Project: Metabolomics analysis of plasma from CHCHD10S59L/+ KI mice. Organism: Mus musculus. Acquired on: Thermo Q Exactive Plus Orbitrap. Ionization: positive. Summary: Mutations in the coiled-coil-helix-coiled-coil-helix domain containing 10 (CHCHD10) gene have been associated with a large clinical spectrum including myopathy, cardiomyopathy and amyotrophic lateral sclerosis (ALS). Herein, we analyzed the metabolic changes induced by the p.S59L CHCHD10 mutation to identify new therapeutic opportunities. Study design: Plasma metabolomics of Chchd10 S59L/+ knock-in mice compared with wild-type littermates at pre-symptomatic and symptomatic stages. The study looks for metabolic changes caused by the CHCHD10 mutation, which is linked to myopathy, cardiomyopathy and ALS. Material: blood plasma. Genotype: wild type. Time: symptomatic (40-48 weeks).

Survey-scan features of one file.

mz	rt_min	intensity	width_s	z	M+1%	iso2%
502.330	9.83	9.5e5	3	-	-	-
778.993	9.83	9.0e5	3	2	105	-
570.342	9.83	8.8e5	3	1	23	-
61.040	9.83	6.2e5	7	-	-	-
566.311	9.83	4.6e5	5	-	-	-
468.309	9.84	8.3e5	3	1	24	-
520.655	9.84	6.8e5	3	1	37	-
619.257	9.84	5.8e5	3	-	-	-
520.017	9.84	3.6e5	2	-	-	-
332.694	9.84	2.3e5	3	-	-	-
502.315	9.84	2.8e5	3	-	-	-
520.825	9.84	2.5e5	2	-	-	-
534.796	9.85	6.5e5	2	-	-	-
143.082	9.85	1.5e6	4	-	-	-
766.994	9.85	1.1e6	2	2	94	-
110.009	9.86	7.1e5	7	-	-	-
58.065	9.86	4.9e5	1	-	-	-
782.966	9.86	3.3e5	2	-	-	-
98.985	9.87	1.2e6	4	-	-	-
770.466	9.87	6.3e5	4	-	-	-
496.061	9.87	4.2e5	2	-	-	-
185.077	9.87	3.7e5	6	-	-	-
217.107	9.87	3.0e5	4	-	-	-
496.628	9.87	1.5e6	4	1	29	-
740.538	9.87	2.7e5	1	-	-	-
500.351	9.87	9.8e5	4	-	-	-
223.989	9.87	7.3e5	48	-	-	-
112.076	9.87	6.5e5	22	-	-	-
149.024	9.87	5.4e5	6	-	-	-
478.314	9.87	5.0e5	4	-	-	-
114.055	9.87	3.4e5	2	-	-	-
564.316	9.88	1.6e6	5	-	-	-
771.971	9.88	7.1e5	3	-	-	-
58.065	9.88	4.0e5	2	-	-	-
86.097	9.88	2.9e5	4	-	-	-
166.063	9.88	2.7e5	5	-	-	-
497.783	9.88	2.7e5	3	-	-	-
495.468	9.88	3.4e5	3	-	-	-
160.061	9.88	3.2e5	7	-	-	-
756.997	9.88	2.6e5	3	-	-	-
770.968	9.89	9.9e5	4	2	124	-
162.076	9.89	8.7e5	25	-	-	-
147.085	9.89	5.6e5	7	-	-	-
71.073	9.89	2.8e5	3	-	-	-
125.000	9.89	1.6e6	4	-	-	-
756.497	9.89	8.3e5	4	-	-	-
565.319	9.89	5.0e5	5	-	-	-
522.797	9.90	1.5e6	4	-	-	-
98.985	9.90	1.2e6	1	-	-	-
496.646	9.90	7.3e5	3	-	-	-
599.441	9.90	5.5e5	2	-	-	-
120.102	9.90	4.8e5	3	-	-	-
736.478	9.90	3.3e5	3	-	-	-
289.178	9.90	3.0e5	6	-	-	-
224.012	9.90	2.9e5	4	-	-	-
595.257	9.90	1.4e6	5	1	56	-
627.411	9.91	2.6e5	2	-	-	-
83.061	9.91	1.1e6	2	-	-	-
139.988	9.91	5.9e5	23	-	-	-
538.352	9.91	5.8e5	2	-	-	-
144.066	9.91	1.6e6	397	-	-	-
568.326	9.91	1.2e6	4	-	-	-
287.110	9.92	4.3e5	2	-	-	-
506.321	9.92	2.7e5	3	-	-	-
200.092	9.92	4.3e5	3	-	-	-
72.082	9.92	4.2e5	2	-	-	-
113.964	9.92	3.6e5	8	-	-	-
574.318	9.92	3.0e5	1	-	-	-
585.229	9.92	2.9e5	2	-	-	-
480.383	9.92	2.5e5	3	-	-	-
200.973	9.92	2.4e5	21	-	-	-
279.171	9.93	5.2e5	3	1	17	-
534.320	9.93	4.6e5	2	-	-	-
569.329	9.93	3.6e5	3	-	-	-
754.486	9.93	2.6e5	2	-	-	-
522.357	9.93	1.1e6	3	1	29	-
668.416	9.93	4.5e5	4	1	39	-
204.124	9.94	8.0e5	3	1	12	-
74.097	9.94	6.8e5	2	-	-	-
72.082	9.94	6.1e5	1	-	-	-
60.045	9.94	4.4e5	4	-	-	-
114.067	9.94	2.8e5	12	-	-	-
303.884	9.94	2.7e5	3	-	-	-
186.957	9.94	2.7e5	3	-	-	-
497.160	9.95	7.9e5	4	-	-	-
159.113	9.95	4.1e5	5	-	-	-
120.102	9.95	3.2e5	1	-	-	-
128.951	9.95	2.5e5	11	-	-	-
532.281	9.96	6.0e5	5	1	24	-
61.041	9.96	4.5e5	2	-	-	-
86.061	9.97	5.3e5	2	-	-	-
516.307	9.97	9.5e5	5	1	28	-
262.166	9.98	1.3e6	4	-	-	-
564.368	9.98	4.1e5	5	1	37	-
584.336	9.98	1.4e6	4	1	34	-
476.314	9.98	2.3e5	2	-	-	-
248.150	9.99	6.5e5	4	1	13	-
175.108	9.99	2.3e5	4	-	-	-
86.061	10.00	5.2e5	3	-	-	-
72.082	10.00	6.3e5	8	-	-	-
